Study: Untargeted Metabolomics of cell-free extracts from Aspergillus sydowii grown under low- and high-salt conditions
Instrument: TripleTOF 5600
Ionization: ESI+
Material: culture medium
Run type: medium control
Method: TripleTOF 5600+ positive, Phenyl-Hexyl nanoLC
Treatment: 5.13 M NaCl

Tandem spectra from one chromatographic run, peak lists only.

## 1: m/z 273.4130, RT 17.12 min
#mz	norm. int.
227.0580	5
230.2461	100

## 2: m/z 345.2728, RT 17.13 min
#mz	norm. int.
133.0641	16
137.0620	20
144.1412	13
155.0801	14
158.1594	16
163.0727	14
176.1260	29
186.1854	24
190.1418	25
204.1608	39
214.2199	15
218.1791	24
232.1900	54
246.2037	41
258.2459	53
260.2201	29
272.2559	49
290.2701	100
317.1096	9
318.2562	10
318.2649	13
345.2751	66

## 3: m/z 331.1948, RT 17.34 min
#mz	norm. int.
113.0960	15
159.0779	6
167.1041	6
171.1045	8
173.1201	5
175.1462	5
185.1126	9
185.1315	5
203.1310	5
211.1317	13
231.2083	8
241.1961	17
256.2613	38
256.2896	6
259.2185	12
267.1728	14
277.2128	38
295.2003	6
295.2257	100
313.2209	7
313.2439	42
318.3030	75

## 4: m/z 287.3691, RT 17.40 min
#mz	norm. int.
60.0591	16
111.1174	42
111.1241	50
133.1033	12
143.0925	12
187.1369	7
195.1351	22
199.1629	22
227.1801	87
229.1564	80
244.2675	94
269.1814	100
269.2048	51

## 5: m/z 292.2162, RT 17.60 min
#mz	norm. int.
132.9526	8
141.0908	20
157.9975	8
158.0098	10
158.9704	47
160.9878	10
160.9989	10
175.9702	23
188.0134	42
188.9842	100
190.0287	28
204.0033	9
204.0459	7
216.1223	12
218.9892	17
224.1329	9
234.0186	92
256.2135	43
274.1874	37
274.2322	30
275.1970	7
292.2162	17

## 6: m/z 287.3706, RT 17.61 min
#mz	norm. int.
83.0878	5
95.0891	8
111.1140	75
111.1235	10
113.0668	3
139.1454	20
155.1061	17
170.0567	26
199.1667	47
213.1957	12
218.1395	23
229.0656	8
229.1318	17
241.0935	100
251.1974	13
269.2409	32
269.2668	25

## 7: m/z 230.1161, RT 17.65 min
#mz	norm. int.
61.0338	1
85.0673	1
139.9720	2
142.9405	2
142.9537	5
144.9929	2
146.9774	2
160.9550	11
188.9827	23
195.1447	4
212.1074	38
230.1153	100

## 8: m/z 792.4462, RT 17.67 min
#mz	norm. int.
254.0655	34
266.0549	38
348.1390	30
365.1500	28
366.1478	100
384.1673	100
409.1755	19
409.2032	34
426.1747	30
426.1929	19
427.1937	50
444.1793	21
444.2043	61
445.1996	38
462.2173	23
635.3165	32
644.3350	25
665.3212	59
665.3650	37
674.3337	31
774.4501	40
792.4377	23

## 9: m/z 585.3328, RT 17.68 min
#mz	norm. int.
123.1171	5
202.1056	8
216.1228	11
324.2148	9
331.1825	4
331.2065	2
371.2168	78
397.2306	4
453.2897	2
585.3322	100

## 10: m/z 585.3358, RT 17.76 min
#mz	norm. int.
123.1147	1
159.0644	1
202.1040	4
216.1218	43
242.1314	2
298.2027	2
324.2183	6
331.1728	1
371.2168	36
397.2284	5
416.2297	2
538.3185	2
538.3476	2
585.3384	100

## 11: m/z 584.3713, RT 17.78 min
#mz	norm. int.
111.1214	1
123.1168	2
151.1452	3
159.0673	1
169.1575	16
202.1066	6
216.1225	44
242.1383	1
244.2531	3
270.2840	1
271.2795	3
288.2833	1
296.2686	6
296.2839	4
296.3063	1
297.2832	14
330.2239	2
370.2608	20
396.2776	1
416.2191	5
584.3765	100

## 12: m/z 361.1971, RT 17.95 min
#mz	norm. int.
163.1517	12
181.1002	13
184.1268	27
185.0248	13
214.0846	11
248.0071	23
248.0851	12
267.0634	12
270.1989	12
271.2814	100
271.9492	32
272.2698	32
273.0648	28
273.1117	36
273.1305	20
297.1643	13
315.0222	26
315.1599	17
324.2208	18
325.2118	35
325.2472	18
343.1916	27

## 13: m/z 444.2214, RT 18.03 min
#mz	norm. int.
115.0424	3
158.0412	1
180.1355	6
180.1503	1
213.1104	5
214.1291	1
270.2651	2
270.2868	3
294.1684	2
312.1821	39
332.3084	12
383.0204	1
398.2947	2
444.2218	100

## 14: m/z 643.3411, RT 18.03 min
#mz	norm. int.
123.1189	5
159.0614	2
176.0924	4
216.1218	49
242.1411	6
260.1074	5
298.1941	2
382.2148	8
384.2066	1
389.1908	2
389.2097	2
429.2212	65
455.2445	2
474.2202	4
474.2491	2
596.3376	4
643.3398	100

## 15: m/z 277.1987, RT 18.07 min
#mz	norm. int.
75.0267	8
117.0731	31
149.0724	4
160.9492	4
161.0895	10
175.1390	5
188.9826	5
205.1617	5
217.1407	100
219.0483	5
219.1514	36
219.1725	7
221.1156	10
231.1691	8
235.1755	8
236.0743	21
249.1862	8
259.0830	6
259.1471	4
259.1727	4
259.2110	10
259.2420	7

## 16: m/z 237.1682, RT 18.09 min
#mz	norm. int.
91.0544	2
125.0621	3
135.0633	3
149.0848	3
151.0305	4
163.1103	4
195.0963	4
217.1373	89
219.1122	7
219.1521	100

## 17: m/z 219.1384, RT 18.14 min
#mz	norm. int.
91.0542	6
135.0664	4
149.0802	5
159.9816	3
161.1321	4
173.0124	6
175.1477	4
187.0915	5
191.1380	3
201.0963	4
203.1450	20
217.1410	100
219.1346	100

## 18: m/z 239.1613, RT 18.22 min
#mz	norm. int.
123.0060	1
133.0894	2
151.0328	5
151.0741	2
161.1337	2
163.0763	2
165.0170	2
175.1435	4
183.1186	2
185.1285	3
193.0326	5
193.0468	8
193.1574	2
197.0745	5
197.0886	2
203.1347	3
203.1503	3
219.1425	6
221.0924	2
221.1276	1
221.1526	21
239.1574	100

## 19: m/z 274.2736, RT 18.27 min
#mz	norm. int.
116.0703	2
228.1389	16
239.1995	2
256.2736	1
274.2707	100

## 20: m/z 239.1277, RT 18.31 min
#mz	norm. int.
57.0735	4
123.0049	3
123.0457	9
137.0582	14
151.0391	4
161.1423	4
165.0540	100
175.1492	4
183.0629	42
193.0413	4
193.1560	2
197.0793	3
219.1372	4
221.1148	12
221.1508	19
222.1830	3
239.1270	2

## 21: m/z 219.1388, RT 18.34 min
#mz	norm. int.
77.0394	5
91.0541	7
117.0709	5
135.0598	6
140.9972	18
149.0828	9
157.0985	5
161.0966	5
173.0173	6
178.0025	4
187.0918	4
191.1435	4
201.1637	4
203.1432	15
217.1398	100

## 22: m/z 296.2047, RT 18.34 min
#mz	norm. int.
57.0742	12
145.0526	3
149.0138	6
163.1102	6
165.0549	41
166.0586	26
184.0662	41
187.1717	3
205.1081	3
233.1303	48
235.0078	18
259.0512	21
259.0773	11
260.1992	8
278.2184	100
279.2331	29

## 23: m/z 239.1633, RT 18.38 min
#mz	norm. int.
57.0718	4
123.0013	3
123.0445	11
133.0975	3
137.0577	11
161.1288	2
165.0543	100
175.1500	3
183.0625	51
185.1295	3
193.0428	7
197.0708	8
203.1418	5
219.1325	6
221.1186	12
221.1535	15
222.1815	16

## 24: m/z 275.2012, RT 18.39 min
#mz	norm. int.
119.0869	8
147.1158	87
158.9734	9
159.1134	36
193.1215	40
197.1380	20
201.1667	10
202.1043	10
203.1375	77
219.1603	74
234.0235	66
239.1717	100
239.1971	33
247.1900	11
257.1884	46
257.2007	12
257.2240	46

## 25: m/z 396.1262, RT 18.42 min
#mz	norm. int.
159.0794	1
168.0371	2
213.0380	67
218.1361	3
297.1118	2
308.0960	2
349.0947	2
349.1252	56
351.1071	4
351.1289	3
378.3081	6
396.1301	100

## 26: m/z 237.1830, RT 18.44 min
#mz	norm. int.
91.0571	3
123.0040	2
135.0634	3
201.1646	4
217.1394	90
219.1568	100
237.1821	17

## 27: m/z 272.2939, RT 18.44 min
#mz	norm. int.
57.0721	1
62.0615	3
71.0888	1
103.0735	1
149.1001	1
166.1697	1
195.1398	3
205.0365	2
213.0516	2
226.2474	5
226.2707	1
237.1518	1
255.1739	1
272.2928	100

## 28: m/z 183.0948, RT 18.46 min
#mz	norm. int.
80.9933	12
97.9698	21
98.9842	33
105.0319	35
108.9904	5
109.0250	11
113.1013	6
127.0158	57
137.0201	7
137.0577	24
137.0985	6
137.9643	34
138.9712	18
141.9340	19
141.9594	100
141.9893	5
155.0479	79
155.0766	4
165.0569	27
165.0901	4
165.1329	6
165.1700	12

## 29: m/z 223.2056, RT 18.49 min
#mz	norm. int.
149.0229	95
177.0541	100
207.0318	13

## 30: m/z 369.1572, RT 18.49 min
#mz	norm. int.
170.9835	4
170.9973	2
185.0133	13
239.0588	31
241.0802	13
277.2176	7
281.0979	6
281.1130	5
323.1828	5
323.2346	15
351.1661	5
351.1846	10
369.1575	100

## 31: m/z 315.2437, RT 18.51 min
#mz	norm. int.
81.0696	8
97.0942	10
107.0854	8
137.0914	10
149.0319	8
149.1281	12
173.1247	13
187.1188	8
207.0414	11
227.1011	54
233.1527	14
251.1289	7
255.2071	7
261.2226	11
269.0943	16
269.1849	12
277.2116	15
277.2208	15
279.2296	100
295.1215	17
297.2340	58
315.2473	8

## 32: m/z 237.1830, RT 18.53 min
#mz	norm. int.
91.0538	2
95.0864	3
109.1036	2
149.0779	3
179.0694	2
181.1200	4
201.1653	4
217.1402	86
219.1564	100
237.1820	28

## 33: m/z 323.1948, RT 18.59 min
#mz	norm. int.
136.1116	20
146.0961	6
159.1152	6
164.1054	31
189.0139	5
192.0992	34
203.0664	5
235.0236	7
235.1321	7
235.1509	9
235.1693	12
249.1953	65
259.1958	5
265.0993	7
277.1084	5
277.1994	8
277.2170	6
287.1343	8
287.2305	8
295.2036	100
305.1786	34
305.2317	26

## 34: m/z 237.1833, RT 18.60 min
#mz	norm. int.
91.0555	4
95.0838	4
109.1023	5
177.1559	2
192.9590	3
193.0864	2
201.1559	4
217.1404	83
217.1807	3
219.1551	100
219.2069	3
237.1823	29

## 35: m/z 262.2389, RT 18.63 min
#mz	norm. int.
157.9683	8
157.9989	8
158.9780	22
203.0673	13
203.9992	13
217.1620	6
219.1421	100
221.1529	26
262.2406	5

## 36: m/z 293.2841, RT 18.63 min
#mz	norm. int.
93.0703	4
121.1021	7
123.1151	3
133.1035	5
135.1186	4
147.1147	10
149.1292	3
159.1203	5
185.1419	7
191.1783	3
201.1638	3
203.1400	4
219.1674	7
219.1813	8
221.1511	19
237.1087	3
237.1451	3
247.2105	4
257.1911	15
275.1972	100
275.2702	9
293.2801	94

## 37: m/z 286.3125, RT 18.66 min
#mz	norm. int.
153.0850	1
198.1322	3
202.1067	1
212.2358	2
217.1376	6
226.0401	1
226.0562	1
226.2530	7
227.1346	1
230.2489	11
240.1374	4
240.1812	1
241.1620	2
250.1862	1
250.1930	1
258.1430	1
258.1588	4
268.2219	2
268.2641	4
269.1710	1
269.1827	1
286.3092	100

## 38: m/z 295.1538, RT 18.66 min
#mz	norm. int.
85.0665	14
95.0858	4
99.0429	5
135.1136	5
137.0957	10
149.0217	4
149.1270	8
151.1117	6
159.1167	4
165.1269	4
177.1267	5
189.1640	4
193.0819	4
193.1576	5
221.1160	6
241.1873	4
241.1989	5
259.2013	19
277.0893	5
277.1801	18
277.2149	100
295.1518	7

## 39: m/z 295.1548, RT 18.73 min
#mz	norm. int.
85.0649	17
99.0802	9
137.0959	9
149.0184	17
151.1051	5
151.1150	9
157.0846	13
159.1227	8
161.1283	9
163.1097	14
171.1121	11
177.1255	6
193.0668	11
231.2139	11
241.1947	5
259.1943	4
259.2083	8
272.2955	7
277.0745	10
277.0905	10
277.2158	100
295.1553	14

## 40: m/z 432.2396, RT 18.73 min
#mz	norm. int.
69.0333	16
77.0430	5
105.0699	99
119.0485	11
121.0630	37
129.0545	17
133.0641	7
134.0652	3
147.0617	18
203.0624	26
267.1221	47
289.1855	3
317.1789	5
387.1743	100

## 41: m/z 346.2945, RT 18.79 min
#mz	norm. int.
87.0448	13
139.1090	1
155.1079	1
195.1336	1
260.2577	2
275.1994	3
293.2114	24
298.2679	1
305.0616	2
311.2209	45
328.2870	1
346.2952	100

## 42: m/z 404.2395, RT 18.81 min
#mz	norm. int.
69.0352	3
105.0704	100
111.0457	2
119.0492	2
121.0650	48
129.0546	11
147.0650	18
263.0946	3
267.1231	29
281.1010	3
369.1658	3
387.1783	67

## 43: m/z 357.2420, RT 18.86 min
#mz	norm. int.
86.0972	60
115.0421	25
132.1020	100
164.1042	26
183.0457	10
185.0938	10
198.1494	71
245.1261	11
245.1814	17
266.9991	13
268.9962	51
269.1088	12
269.1713	14
299.3056	13
311.1179	12
311.1615	25
321.1785	19
321.2407	9
339.1302	16
339.1978	16
339.2277	10
341.0230	10

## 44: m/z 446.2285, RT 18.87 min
#mz	norm. int.
60.0576	16
73.0505	4
147.0636	28
148.0595	3
207.0343	12
208.0229	10
224.0688	18
325.9857	16
326.0130	2
341.0110	27
341.0294	26
342.0135	100
342.0293	60
430.0599	6
430.0861	66
430.1103	20
446.2264	3

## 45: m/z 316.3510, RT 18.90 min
#mz	norm. int.
88.0765	31
106.0867	100
298.3097	54

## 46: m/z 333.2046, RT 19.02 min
#mz	norm. int.
81.0716	4
113.0542	13
122.0790	11
208.1108	14
269.1983	3
280.2343	29
333.1999	100

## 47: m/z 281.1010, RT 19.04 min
#mz	norm. int.
55.0224	6
83.0493	3
83.0549	1
107.0829	1
111.1179	2
125.0599	2
133.1037	2
135.0851	5
149.0280	3
150.0192	4
151.0288	3
207.1671	3
208.1132	3
221.1617	3
235.0878	1
235.1354	3
235.1539	11
240.1605	2
245.1515	2
245.2100	3
265.0193	3
281.1016	100

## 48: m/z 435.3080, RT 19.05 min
#mz	norm. int.
60.0581	36
376.2627	56
398.2402	28
398.2632	7
435.3130	100

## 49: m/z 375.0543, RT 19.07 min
#mz	norm. int.
73.0475	8
75.0446	3
113.0608	6
115.0777	5
153.0895	4
170.9904	6
188.0095	3
268.9871	8
269.9965	11
270.9898	22
279.2416	15
281.0998	28
285.0486	8
291.1967	9
343.0362	8
357.0705	16
357.1599	6
357.2732	8
359.0651	100
373.1633	28

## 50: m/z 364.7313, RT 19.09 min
#mz	norm. int.
57.0742	2
208.1045	4
220.7500	1
242.2766	1
279.2217	2
313.6807	2
353.1947	11
355.7275	21
356.2397	3
364.7304	100

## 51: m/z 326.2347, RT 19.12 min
#mz	norm. int.
113.0957	3
137.1346	7
165.0878	5
207.1211	7
220.1655	11
253.1092	6
261.2309	4
273.1780	4
279.2234	12
279.2379	16
280.2353	19
281.1874	6
286.1836	6
291.2032	6
291.2357	5
298.2964	5
298.3131	9
301.1946	6
308.2393	13
309.2024	6
316.3189	100
326.2360	3

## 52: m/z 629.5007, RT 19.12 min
#mz	norm. int.
81.0712	3
113.0998	3
123.1335	3
133.1025	4
163.1484	10
169.1211	8
251.2273	3
261.2253	19
279.2322	100
297.2418	10
315.2514	24
337.2234	3

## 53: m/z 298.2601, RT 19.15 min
#mz	norm. int.
99.0794	3
113.0959	3
114.1012	2
148.1201	3
150.1362	2
164.1499	2
234.2321	2
244.2134	8
262.2234	15
266.0178	3
280.2355	100
281.0557	2
282.0522	56

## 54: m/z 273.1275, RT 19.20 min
#mz	norm. int.
95.0896	1
107.0851	1
109.1046	1
121.1002	1
123.1159	2
133.0953	1
135.1158	2
147.1112	1
149.1311	7
151.1513	1
163.1469	8
175.1536	1
177.1633	5
189.1645	1
191.1796	1
191.1864	1
203.1730	5
215.0668	1
217.1947	4
255.1582	1
255.2099	3
273.1255	100

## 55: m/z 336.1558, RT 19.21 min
#mz	norm. int.
123.1158	3
124.1156	4
136.0515	38
162.0645	3
180.1065	1
208.0643	1
218.1281	1
242.1341	13
277.0652	1
290.1577	1
290.2387	1
300.2027	1
318.2090	4
336.1544	100

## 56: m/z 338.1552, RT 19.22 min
#mz	norm. int.
123.1141	3
124.1117	6
136.0469	1
138.0485	40
138.1270	2
164.0672	2
220.1309	3
242.1415	12
245.8924	1
281.0460	3
292.1286	1
292.2299	1
293.1930	1
297.1093	1
302.2282	1
320.2162	3
320.2288	5
321.2497	1
338.1540	100

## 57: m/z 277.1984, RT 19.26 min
#mz	norm. int.
91.0538	4
117.0716	29
131.0868	7
159.1114	8
187.0938	4
217.1422	100
219.1564	83
222.0179	6
231.2030	2
259.1946	5
259.2083	5

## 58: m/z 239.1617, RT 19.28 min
#mz	norm. int.
105.0343	1
123.0048	5
147.0811	2
151.0373	5
151.1153	1
151.1642	2
165.0138	2
165.0278	5
183.1039	3
183.1224	2
193.0442	14
195.1408	1
195.8510	2
197.0737	14
197.1365	2
203.1029	1
211.0499	2
219.1413	26
221.0857	5
221.1090	5
221.1507	26
239.1607	100

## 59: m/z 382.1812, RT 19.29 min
#mz	norm. int.
124.1110	12
136.0483	1
136.0627	2
138.0500	48
202.1038	2
216.0564	2
220.1310	5
277.0719	5
286.1606	7
286.1831	2
321.1021	9
382.1812	100

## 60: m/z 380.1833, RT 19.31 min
#mz	norm. int.
56.0503	2
123.1139	4
124.1084	2
124.1163	2
136.0523	51
162.0581	2
162.0722	3
166.1217	4
218.1253	9
285.1687	2
286.1631	11
324.2041	4
342.2081	3
380.1818	100
